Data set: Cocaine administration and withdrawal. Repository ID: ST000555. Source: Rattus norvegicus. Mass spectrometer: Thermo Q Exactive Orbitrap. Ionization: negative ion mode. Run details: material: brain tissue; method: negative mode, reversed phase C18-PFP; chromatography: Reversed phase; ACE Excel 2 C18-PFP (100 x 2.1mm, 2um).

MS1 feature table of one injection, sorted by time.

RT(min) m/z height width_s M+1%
0.54 380.1 8.8e3 2 -
0.55 338.9 7.2e3 4 -
0.55 233.0 2.9e4 2 7
0.55 205.0 2.8e4 3 -
0.55 579.0 1.9e4 2 28
0.55 298.1 1.5e4 2 -
0.55 191.0 1.1e4 3 14
0.56 402.0 6.3e3 2 -
0.58 560.0 2.4e4 2 -
0.58 454.0 2.5e4 7 -
0.58 461.1 1.4e4 2 38
0.58 650.7 1.1e4 3 -
0.58 602.3 9.2e3 2 42
0.59 282.1 3.1e4 2 -
0.59 552.5 3.1e4 2 -
0.59 85.0 3.0e4 4 -
0.59 319.1 2.9e4 2 -
0.59 416.9 2.4e4 2 27
0.59 153.0 1.7e4 3 -
0.59 626.6 1.3e4 2 -
0.59 514.7 1.3e4 3 -
0.59 326.9 1.2e4 2 -
0.59 657.7 9.0e3 2 -
0.59 690.6 8.1e3 3 -
0.59 658.8 7.6e3 2 -
0.59 600.9 6.5e3 2 -
0.59 161.0 3.5e4 2 -
0.59 703.5 2.8e4 2 -
0.59 229.1 2.8e4 2 -
0.59 133.1 2.4e4 4 -
0.59 593.0 2.2e4 3 -
0.59 507.8 2.0e4 1 -
0.59 484.8 1.7e4 3 -
0.59 199.1 1.4e4 3 -
0.59 372.2 1.3e4 4 -
0.59 424.7 1.2e4 2 -
0.59 684.3 7.9e3 2 -
0.60 355.9 3.2e4 1 -
0.60 855.7 3.1e4 1 -
0.60 531.3 2.0e4 3 -
0.60 255.1 1.9e4 2 -
0.60 115.0 1.8e4 4 -
0.60 910.8 1.8e4 2 -
0.60 831.9 1.4e4 2 -
0.60 875.6 1.3e4 2 -
0.60 669.8 9.9e3 1 -
0.60 735.7 9.3e3 2 -
0.60 551.5 9.0e3 2 -
0.60 558.9 8.6e3 3 -
0.60 276.1 8.2e3 2 -
0.60 223.0 7.6e3 2 -
0.60 828.7 7.0e3 2 -
0.61 715.7 3.1e4 2 -
0.61 617.8 2.9e4 6 -
0.61 430.1 2.9e4 2 -
0.61 778.7 1.9e4 2 -
0.61 591.8 1.7e4 2 -
0.61 810.7 1.5e4 1 -
0.61 919.0 1.3e4 2 -
0.61 636.5 1.3e4 2 -
0.61 982.9 1.2e4 3 -
0.61 203.1 1.1e4 2 -
0.61 890.7 1.0e4 2 -
0.61 114.0 9.9e3 3 -
0.61 981.8 8.7e3 3 -
0.61 965.6 8.1e3 2 -
0.61 100.3 6.6e3 2 -
0.61 609.9 3.5e4 3 -
0.61 515.8 3.2e4 2 -
0.61 581.8 3.0e4 2 32
0.61 702.0 2.8e4 2 -
0.61 787.7 2.7e4 4 -
0.61 885.9 2.6e4 3 -
0.61 603.8 2.4e4 6 -
0.61 755.0 2.1e4 6 -
0.61 941.0 2.1e4 3 -
0.61 937.8 2.1e4 2 -
0.61 646.8 1.9e4 3 -
0.61 984.0 1.8e4 2 -
0.61 111.0 1.7e4 2 -
0.61 895.9 1.5e4 4 -
0.61 634.3 1.3e4 2 -
0.61 191.1 1.3e4 2 -
0.61 661.9 1.1e4 2 -
0.61 589.0 1.1e4 2 -
0.62 547.9 3.5e4 2 -
0.62 160.1 3.3e4 2 -
0.62 302.1 2.6e4 5 -
0.62 478.0 2.3e4 3 -
0.62 786.9 2.3e4 5 -
0.62 484.0 2.2e4 2 -
0.62 463.0 2.1e4 6 -
0.62 369.1 1.9e4 2 -
0.62 447.8 1.9e4 2 -
0.62 565.0 1.8e4 6 -
0.62 636.9 1.4e4 5 -
0.62 295.0 1.4e4 4 -
0.62 190.1 9.3e3 3 -
0.62 162.2 6.2e3 2 -
0.63 364.1 2.1e4 5 -
